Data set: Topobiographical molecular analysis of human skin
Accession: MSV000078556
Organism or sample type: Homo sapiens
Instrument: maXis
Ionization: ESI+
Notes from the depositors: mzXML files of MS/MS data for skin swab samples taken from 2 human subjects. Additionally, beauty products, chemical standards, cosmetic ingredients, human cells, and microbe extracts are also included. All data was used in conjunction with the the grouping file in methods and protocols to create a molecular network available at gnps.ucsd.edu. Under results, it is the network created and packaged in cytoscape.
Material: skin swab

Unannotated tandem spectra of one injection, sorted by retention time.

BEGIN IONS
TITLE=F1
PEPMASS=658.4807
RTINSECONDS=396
111.115 8
117.091 8
133.085 32
161.135 10
163.075 9
175.094 12
177.111 19
189.052 8
191.094 8
221.139 13
227.128 11
227.234 12
246.158 9
265.158 17
267.173 8
271.259 18
303.121 8
309.192 11
333.286 9
337.096 12
337.663 8
349.886 8
359.219 8
381.258 12
403.348 8
459.274 23
460.284 14
528.321 9
561.398 26
582.300 9
597.456 14
626.951 9
629.856 8
641.483 100
642.483 39
643.484 32
END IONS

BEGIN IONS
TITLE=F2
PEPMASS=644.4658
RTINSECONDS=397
97.066 12
104.994 14
111.003 10
117.049 12
123.000 7
133.036 31
134.040 10
149.006 16
177.027 16
177.046 27
178.029 25
203.040 8
221.059 15
257.156 19
265.065 8
271.161 13
301.057 13
301.166 10
302.057 11
309.081 12
310.079 8
315.176 12
353.088 8
365.004 25
378.063 9
397.093 10
429.221 11
459.114 20
460.116 10
561.196 31
562.197 8
597.250 8
627.244 100
628.247 37
641.261 20
642.260 21
END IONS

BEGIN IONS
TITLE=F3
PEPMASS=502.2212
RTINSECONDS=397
104.995 26
105.996 6
108.910 3
111.072 3
113.090 3
119.046 3
123.001 5
123.034 3
133.036 8
137.989 3
141.062 3
153.949 3
163.016 100
163.931 3
164.018 13
175.029 3
177.027 51
178.031 5
179.036 3
218.017 3
221.056 3
239.062 3
243.065 3
261.019 5
262.021 3
263.052 3
321.131 3
363.049 18
364.052 10
384.102 3
397.104 3
444.409 3
472.129 3
485.040 4
498.471 4
500.479 4
END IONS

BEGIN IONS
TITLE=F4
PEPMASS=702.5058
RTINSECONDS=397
95.053 12
104.994 15
131.998 12
133.039 31
163.016 61
177.047 35
191.031 11
219.046 11
233.994 12
241.061 11
265.068 20
267.078 15
271.169 11
293.096 11
299.126 13
309.077 14
327.079 13
343.032 24
344.197 15
345.188 17
357.162 26
365.002 69
381.127 14
389.106 19
397.095 12
403.205 15
503.135 18
510.571 12
605.208 30
606.213 15
641.259 15
685.265 100
686.281 51
687.274 21
688.216 11
700.273 14
END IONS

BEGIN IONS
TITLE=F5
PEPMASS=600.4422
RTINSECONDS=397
115.071 6
131.021 6
133.037 28
161.057 7
173.088 8
177.047 29
178.050 6
213.145 5
219.049 5
221.056 11
222.059 6
227.157 5
257.155 16
261.016 5
265.071 13
283.075 6
301.162 16
309.078 7
315.168 8
327.084 8
328.089 5
345.173 8
365.002 15
389.187 5
415.105 32
416.104 8
495.208 9
517.178 8
519.198 5
539.212 7
553.237 7
583.232 100
584.235 41
585.240 7
597.241 11
598.253 18
END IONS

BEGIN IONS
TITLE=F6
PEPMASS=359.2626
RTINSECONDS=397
93.890 3
101.023 8
104.994 33
105.996 5
111.005 11
112.009 5
128.974 3
129.007 35
131.916 3
141.113 17
147.013 9
159.061 3
163.017 100
164.020 8
183.032 10
200.844 4
201.039 33
202.041 10
215.047 3
219.046 6
250.897 3
250.985 2
269.113 6
270.118 3
276.936 4
276.992 3
321.122 2
322.840 3
323.132 3
331.096 3
341.145 35
342.073 2
342.149 17
343.105 3
357.159 4
357.233 2
END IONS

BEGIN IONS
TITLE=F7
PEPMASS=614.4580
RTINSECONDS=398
111.036 4
113.050 5
117.008 8
132.990 25
133.992 3
160.997 4
173.027 6
176.965 10
176.983 23
177.971 3
183.079 6
212.979 3
220.980 9
227.075 6
231.029 4
264.977 9
271.068 16
282.966 4
308.970 7
315.062 21
316.054 4
336.866 11
352.961 7
370.967 6
380.995 6
414.960 38
415.954 8
416.959 4
434.437 3
447.048 3
553.041 4
595.023 3
597.034 100
598.037 42
599.037 15
612.852 4
END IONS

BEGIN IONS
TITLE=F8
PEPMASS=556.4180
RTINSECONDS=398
100.987 5
110.964 8
128.961 7
132.990 27
133.992 5
174.969 5
176.985 21
183.081 5
200.968 14
213.067 9
220.982 19
227.074 4
257.064 14
264.970 7
272.975 6
273.982 5
301.059 21
326.966 5
327.953 10
352.970 8
364.878 7
370.963 13
371.961 7
396.965 5
400.933 7
428.439 5
447.920 11
451.041 5
495.035 6
511.893 5
520.961 4
539.030 100
540.033 26
542.062 5
549.500 5
553.032 7
END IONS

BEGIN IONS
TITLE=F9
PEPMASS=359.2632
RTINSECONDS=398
100.987 22
104.958 50
104.998 4
105.961 8
110.963 27
119.981 4
127.059 4
128.961 86
129.962 6
135.017 4
141.062 20
146.962 7
148.915 5
162.958 100
163.963 19
171.053 4
176.965 4
183.981 4
200.967 65
201.010 4
201.969 9
202.964 4
214.974 8
218.968 4
232.985 4
255.013 4
269.018 14
270.016 4
271.025 4
320.886 5
320.960 4
341.025 44
342.025 8
342.907 4
343.033 4
357.026 7
END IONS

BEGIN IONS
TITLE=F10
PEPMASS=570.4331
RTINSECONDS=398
104.959 5
113.049 4
127.056 5
132.989 9
176.985 24
177.988 5
188.907 3
214.864 4
220.979 14
227.076 5
228.080 5
228.977 6
238.974 4
264.972 3
271.067 10
272.969 5
282.981 5
308.968 5
315.067 3
316.063 4
326.964 4
352.957 9
370.961 37
371.966 4
376.921 8
380.995 3
428.951 4
472.950 4
538.455 3
553.038 100
554.039 38
555.043 10
567.428 4
567.880 26
568.378 10
568.869 4
END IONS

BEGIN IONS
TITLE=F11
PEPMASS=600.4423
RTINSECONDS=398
125.009 10
125.038 11
127.054 11
132.989 27
160.872 10
162.956 10
170.994 15
176.982 18
183.075 10
192.855 10
213.074 11
220.978 17
221.984 10
232.909 11
242.966 11
257.067 17
264.976 15
271.064 24
282.972 20
300.914 10
308.976 14
315.066 11
364.876 26
367.990 12
396.965 12
414.958 23
561.036 11
579.947 11
583.026 100
584.023 29
585.038 14
585.488 11
593.492 26
597.025 36
597.977 11
598.061 36
END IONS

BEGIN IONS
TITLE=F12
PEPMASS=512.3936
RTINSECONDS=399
88.994 3
117.006 4
132.991 26
154.988 2
160.999 3
169.076 5
170.075 3
176.985 20
177.987 4
213.067 8
214.072 3
220.980 7
221.981 3
222.991 2
238.979 3
257.062 13
264.977 5
282.972 3
301.056 13
302.060 3
308.974 2
320.878 4
326.967 25
327.966 5
328.974 4
345.048 3
405.958 7
407.051 4
451.046 4
495.035 100
496.039 31
497.039 9
498.050 3
509.041 5
510.056 3
510.853 3
END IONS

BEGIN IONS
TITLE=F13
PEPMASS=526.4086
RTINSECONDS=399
102.965 3
127.057 6
132.989 19
161.002 3
176.985 13
177.985 4
183.077 7
183.944 3
188.901 3
220.980 11
226.942 2
226.963 3
227.076 6
238.981 5
244.962 2
264.975 5
271.070 8
272.071 5
282.968 4
283.979 4
308.970 5
315.063 13
316.066 3
326.968 42
327.969 6
328.971 3
359.057 3
428.945 2
465.049 3
474.972 3
493.962 3
508.013 4
509.042 100
510.044 43
511.044 8
524.009 3
END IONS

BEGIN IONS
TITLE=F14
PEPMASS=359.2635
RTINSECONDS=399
99.047 3
100.985 13
101.988 5
104.958 23
105.959 4
110.965 19
111.967 4
126.983 3
127.057 7
128.962 100
129.964 7
136.991 2
141.062 5
146.959 13
162.958 71
163.960 8
165.882 3
176.962 3
182.968 4
196.976 8
200.968 52
201.971 11
204.954 3
214.973 24
215.974 4
232.906 3
251.022 3
255.012 12
256.016 7
269.020 10
270.950 3
271.023 3
341.024 41
342.027 13
343.034 3
357.032 4
END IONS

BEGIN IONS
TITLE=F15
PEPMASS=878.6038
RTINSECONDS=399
88.998 12
109.025 17
112.978 12
122.993 10
132.988 11
135.021 12
148.947 12
173.862 13
176.960 11
176.984 27
180.975 12
183.074 12
226.744 13
248.033 13
254.976 13
264.982 13
282.956 11
295.939 11
299.048 12
367.068 19
377.378 11
377.957 13
380.830 11
380.985 17
495.928 11
528.933 14
564.875 11
650.956 12
780.984 13
817.027 11
848.076 14
861.001 100
862.010 23
863.008 12
875.871 19
876.897 13
END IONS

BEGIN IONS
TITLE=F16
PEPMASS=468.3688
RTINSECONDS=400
111.078 3
127.103 2
133.038 34
134.040 5
168.062 2
169.134 5
177.047 20
178.049 3
183.143 2
195.052 5
213.144 7
221.060 7
222.057 2
239.063 5
243.058 2
257.155 19
258.154 3
259.069 2
265.071 8
271.165 2
283.075 27
284.074 4
285.077 2
301.162 5
362.089 4
363.095 2
378.189 3
407.190 3
415.104 3
421.194 2
451.200 100
452.203 29
453.203 10
461.663 4
465.212 3
466.226 3
END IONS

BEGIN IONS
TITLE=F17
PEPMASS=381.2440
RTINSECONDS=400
97.068 4
107.030 5
127.101 4
131.059 6
133.037 19
134.043 11
141.112 4
151.042 8
170.138 4
177.047 15
178.047 4
189.094 4
195.052 33
196.050 8
204.009 4
215.054 4
227.026 6
230.972 4
257.154 9
265.077 4
266.954 4
288.047 4
298.906 4
301.172 4
317.051 4
325.933 4
330.019 4
343.146 6
363.178 100
364.182 23
365.184 11
366.200 6
367.130 11
370.090 5
379.105 5
381.240 4
END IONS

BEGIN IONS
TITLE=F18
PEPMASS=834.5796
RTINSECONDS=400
105.027 10
115.014 11
117.050 19
133.037 33
147.065 10
177.048 34
188.946 10
210.075 10
221.001 10
221.049 14
227.157 12
271.161 11
297.849 11
306.122 12
307.070 12
315.174 12
353.088 13
355.098 11
367.201 13
397.102 15
451.156 11
529.137 10
564.408 12
635.155 15
652.136 12
691.380 10
735.194 14
737.243 30
738.237 27
739.274 11
765.736 12
817.295 100
818.297 58
819.292 19
831.101 12
832.158 12
END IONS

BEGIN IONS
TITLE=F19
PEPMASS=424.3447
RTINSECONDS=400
111.076 2
115.014 2
117.051 2
133.037 28
144.038 2
147.065 2
151.042 4
160.934 2
161.040 2
169.132 3
177.048 14
179.107 2
192.107 2
195.051 4
199.057 2
202.949 2
213.142 4
227.154 2
239.062 37
240.065 6
241.060 4
252.078 2
257.153 11
258.155 2
275.060 2
301.164 8
318.080 4
319.166 3
327.150 2
363.174 4
407.190 100
408.192 26
409.196 5
410.198 2
415.105 2
421.206 2
END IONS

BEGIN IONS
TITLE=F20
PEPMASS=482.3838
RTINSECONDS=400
107.047 2
119.039 2
133.037 15
134.038 4
151.045 2
161.035 2
166.032 2
177.047 12
178.049 4
195.051 2
221.056 5
226.071 2
227.152 3
239.060 3
240.068 2
243.070 2
265.066 5
271.165 5
283.074 46
284.072 7
285.077 2
306.038 2
315.176 3
316.176 2
336.051 2
377.192 2
378.200 2
384.091 2
403.167 2
417.101 2
421.204 2
450.117 2
463.194 2
465.211 100
466.215 23
467.215 5
END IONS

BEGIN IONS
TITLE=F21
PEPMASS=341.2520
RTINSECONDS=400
101.019 5
104.994 27
105.952 5
106.007 4
111.002 8
113.021 4
117.009 4
118.035 4
122.937 4
137.082 5
140.968 5
142.950 4
160.932 4
161.037 18
162.036 4
163.016 100
164.018 8
168.958 4
177.023 4
180.013 5
186.954 4
200.000 5
203.983 4
205.056 4
215.043 4
223.056 4
225.014 5
225.999 5
232.000 4
274.980 4
279.053 5
291.085 4
298.140 4
301.039 5
323.104 4
338.996 6
END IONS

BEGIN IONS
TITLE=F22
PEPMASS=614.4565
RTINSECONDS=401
104.994 3
113.092 6
118.054 3
133.037 24
141.113 4
177.027 4
177.048 13
183.144 5
189.046 4
221.060 7
249.070 3
271.166 5
273.069 4
283.076 4
299.140 5
309.081 4
315.174 5
327.081 9
336.981 9
353.090 4
364.999 4
369.097 6
381.126 5
397.103 5
415.105 29
416.106 9
418.991 3
421.195 4
437.979 4
444.673 3
481.077 3
509.219 6
553.237 7
597.244 100
597.313 4
598.246 19
END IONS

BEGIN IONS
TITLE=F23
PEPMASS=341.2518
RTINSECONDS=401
74.935 6
91.054 6
105.032 42
106.036 7
107.083 6
111.042 11
111.114 7
115.057 6
117.070 12
118.077 22
119.081 6
131.085 12
133.080 6
133.100 7
146.034 6
146.071 10
149.130 6
161.094 92
162.098 45
163.073 87
164.079 11
169.188 6
175.078 6
183.096 8
191.102 7
205.120 100
206.125 14
207.124 10
283.190 6
305.274 6
316.085 6
322.268 6
323.176 7
323.219 15
324.219 6
339.110 9
END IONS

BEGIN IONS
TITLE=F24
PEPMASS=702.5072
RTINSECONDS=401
105.030 5
133.085 13
161.090 7
163.075 7
177.112 10
183.209 17
210.055 6
221.136 13
265.162 10
267.174 5
269.208 6
271.262 8
309.189 5
311.261 5
315.287 11
316.283 6
323.214 6
324.217 7
341.263 36
342.268 10
345.202 85
346.206 16
353.215 11
365.136 9
381.258 22
382.260 12
397.242 5
398.247 6
441.263 6
447.367 7
459.281 6
503.306 12
504.308 7
685.506 100
686.512 42
687.513 7
END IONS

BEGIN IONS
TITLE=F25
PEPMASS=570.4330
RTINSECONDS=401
113.130 3
117.090 7
119.088 3
121.099 4
127.146 4
133.084 19
160.115 3
177.111 18
178.089 3
183.207 3
184.216 5
199.116 6
221.135 15
227.236 5
239.151 4
243.154 8
265.161 13
271.259 5
275.252 3
283.175 5
297.238 5
309.189 5
315.287 7
327.197 6
339.225 3
355.202 3
359.308 3
361.185 3
371.225 52
372.230 5
409.185 5
421.351 3
465.375 5
553.429 100
554.432 33
555.431 14
END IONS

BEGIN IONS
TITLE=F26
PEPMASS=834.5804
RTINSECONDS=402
89.059 14
108.974 14
111.119 14
117.089 16
127.145 14
133.085 15
175.093 32
177.089 24
177.114 32
211.134 13
265.154 20
275.078 23
299.057 15
309.188 20
409.191 15
426.174 15
433.267 14
441.855 14
462.377 15
465.366 18
467.169 14
482.173 17
512.020 17
529.308 14
547.269 14
574.282 15
619.307 18
635.370 20
666.822 15
719.811 16
737.503 47
738.511 22
774.527 15
812.054 15
817.581 100
818.582 38
END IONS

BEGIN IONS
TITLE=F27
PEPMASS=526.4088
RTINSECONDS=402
113.129 2
117.091 3
124.083 2
131.070 3
132.075 2
133.084 14
134.089 2
173.155 2
177.110 11
178.112 3
183.208 5
189.111 2
199.127 2
210.118 2
221.136 9
222.142 4
227.233 3
228.240 2
239.149 3
265.161 8
271.260 7
283.172 5
315.286 8
327.200 44
328.204 8
365.126 2
421.351 4
436.778 3
465.381 4
479.314 2
507.372 2
509.198 2
509.403 100
509.491 2
510.404 34
511.407 8
END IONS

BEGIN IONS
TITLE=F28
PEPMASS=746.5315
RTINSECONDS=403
89.028 8
102.998 5
111.074 7
125.087 7
127.102 5
133.038 16
135.035 4
161.063 7
177.047 7
179.058 4
183.150 6
184.146 4
216.971 4
221.059 7
267.082 7
271.166 7
289.081 4
309.082 10
315.172 16
316.185 6
327.075 7
350.075 4
353.090 7
381.118 4
389.099 6
403.201 7
426.048 5
426.729 5
459.116 4
547.138 5
548.136 8
685.257 4
729.275 100
730.276 35
731.272 12
744.272 5
END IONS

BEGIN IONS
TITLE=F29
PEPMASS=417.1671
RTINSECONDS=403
101.020 10
104.995 69
111.004 33
123.000 18
129.012 10
129.982 11
137.047 19
140.970 15
146.976 17
148.011 11
166.944 11
177.027 76
178.028 26
178.998 13
183.013 10
184.944 15
201.040 31
201.989 10
202.949 17
203.955 10
229.006 10
255.065 24
256.977 83
257.979 18
273.072 20
274.980 100
275.987 18
292.990 17
318.084 13
326.989 12
329.007 37
341.018 17
366.979 12
384.979 35
387.159 11
402.991 13
END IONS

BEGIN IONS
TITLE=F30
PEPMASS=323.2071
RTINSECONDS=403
91.016 4
107.043 6
115.012 6
117.026 9
118.034 11
131.004 5
131.042 6
133.055 4
145.030 18
146.019 12
146.033 22
147.091 6
151.064 5
152.028 5
152.090 6
161.037 100
162.041 19
179.116 5
190.030 4
191.114 5
201.075 9
205.047 73
206.050 23
208.041 5
209.986 6
269.040 8
285.170 5
291.085 5
304.111 8
305.110 4
308.191 6
321.112 5
END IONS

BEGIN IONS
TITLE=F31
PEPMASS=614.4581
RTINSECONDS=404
88.993 2
117.008 3
130.975 2
131.979 2
132.990 13
176.985 11
183.077 6
220.980 8
222.990 2
264.974 5
265.980 2
271.067 4
282.974 2
308.971 4
310.997 4
315.064 11
316.063 2
324.963 4
326.968 3
327.965 2
352.963 2
359.062 2
370.967 3
377.055 3
396.961 2
403.057 2
414.956 21
415.962 9
416.959 2
465.058 2
509.041 3
553.035 3
554.038 2
597.031 100
598.033 38
599.037 9
END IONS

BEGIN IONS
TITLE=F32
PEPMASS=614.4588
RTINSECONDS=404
113.052 2
117.005 4
127.056 2
132.989 23
133.991 2
161.002 4
176.985 14
177.983 2
183.078 7
220.981 11
227.075 5
264.976 7
265.977 3
271.068 7
272.070 2
308.969 7
309.967 2
311.036 2
312.034 2
315.064 12
316.064 2
324.965 6
326.967 6
352.970 2
359.053 2
370.962 6
396.959 3
414.957 34
415.957 10
447.046 3
465.044 2
553.035 5
597.031 100
598.035 43
599.038 10
600.036 2
END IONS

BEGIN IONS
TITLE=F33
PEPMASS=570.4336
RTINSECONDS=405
112.978 1
117.006 1
127.055 1
130.971 1
132.990 12
133.993 2
174.968 1
176.984 14
183.079 4
220.980 6
227.077 2
264.976 5
266.964 1
271.069 10
282.972 5
308.966 3
315.064 8
324.966 1
326.968 3
352.965 3
359.060 1
370.962 40
371.966 9
372.963 2
377.051 1
403.050 1
465.044 1
509.043 2
510.035 1
511.038 1
553.037 100
553.148 1
554.038 30
555.040 8
566.949 1
567.950 1
END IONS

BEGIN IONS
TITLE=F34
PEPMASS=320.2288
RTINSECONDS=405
104.956 6
110.930 7
111.001 6
123.030 7
125.002 6
141.022 7
144.982 100
145.984 32
146.986 7
172.074 6
172.956 7
178.972 6
201.005 53
202.003 7
204.975 6
218.989 6
228.979 5
246.970 12
260.993 8
294.962 6
297.959 7
300.065 9
303.000 6
304.010 10
317.979 12
END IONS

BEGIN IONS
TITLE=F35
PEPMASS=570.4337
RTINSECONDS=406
117.048 2
127.101 1
131.021 2
133.038 14
134.041 2
161.059 1
177.048 13
178.049 2
183.143 5
221.059 8
222.061 1
227.155 2
239.063 1
265.069 5
266.068 1
271.164 6
283.073 4
309.079 2
315.177 10
316.180 3
327.084 2
333.179 1
353.091 1
359.188 2
371.095 39
372.099 7
421.206 2
447.218 1
509.217 2
510.229 1
553.234 100
554.237 24
555.239 8
556.243 2
567.149 2
568.156 2
END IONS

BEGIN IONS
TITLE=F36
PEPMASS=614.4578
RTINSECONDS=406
117.049 4
131.019 2
133.037 23
134.038 2
166.941 2
175.032 3
177.047 20
183.061 2
183.143 7
195.047 3
221.057 10
227.158 2
246.112 2
265.069 8
271.165 7
283.072 2
309.081 5
315.174 10
325.078 2
327.081 3
328.089 2
336.978 2
353.094 2
371.093 3
397.100 2
403.200 2
415.104 33
416.107 8
417.100 2
421.216 2
465.219 2
553.238 2
595.105 3
597.244 100
598.247 30
599.250 9
END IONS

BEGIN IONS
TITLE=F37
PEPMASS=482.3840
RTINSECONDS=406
97.953 1
111.076 2
113.093 3
117.048 2
127.102 2
133.037 25
134.039 2
142.115 1
177.048 14
183.146 6
195.052 3
221.058 4
222.059 1
239.062 3
260.079 1
265.069 2
271.167 4
272.169 1
273.076 1
283.074 100
284.075 10
285.082 2
315.172 6
316.178 2
377.190 2
421.200 2
422.207 1
450.122 1
451.123 1
465.213 98
466.214 23
467.217 8
468.215 1
END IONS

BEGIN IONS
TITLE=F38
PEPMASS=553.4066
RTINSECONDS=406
113.093 9
127.102 13
131.018 9
132.023 11
133.037 75
142.112 7
143.056 15
159.026 11
177.047 38
178.052 10
179.057 11
183.145 12
196.048 7
221.059 18
227.152 19
229.067 7
235.090 7
239.061 8
265.064 12
266.075 14
271.164 18
283.071 9
309.082 10
315.175 25
316.183 13
327.083 22
336.982 7
371.096 100
372.097 33
377.061 20
411.014 7
455.041 8
465.212 10
509.211 10
537.102 10
551.175 7
END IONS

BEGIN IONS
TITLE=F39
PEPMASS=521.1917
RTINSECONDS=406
104.994 100
107.002 25
121.056 26
122.999 49
134.036 25
139.065 31
159.059 31
177.026 71
178.028 29
179.028 29
188.968 26
195.048 29
198.032 26
208.035 24
223.089 41
225.038 32
239.112 30
248.999 32
261.122 27
263.149 26
274.085 27
313.086 27
319.111 25
337.986 26
356.047 46
360.053 35
370.060 26
395.104 25
398.926 25
399.915 27
430.054 25
486.145 31
507.316 27
509.234 25
518.088 26
519.150 61
END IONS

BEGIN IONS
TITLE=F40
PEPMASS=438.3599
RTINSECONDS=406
113.093 2
116.908 1
127.104 2
128.829 1
133.038 17
134.040 2
151.039 4
152.981 1
155.043 1
163.075 1
168.042 1
177.047 11
183.144 5
184.148 1
186.050 2
195.050 4
221.059 3
223.062 1
227.150 1
228.159 2
230.070 1
239.063 100
240.066 15
241.067 2
261.025 1
266.064 1
271.165 4
289.997 1
309.074 1
315.173 2
316.188 1
377.187 2
381.124 3
421.201 81
422.203 23
423.206 5
END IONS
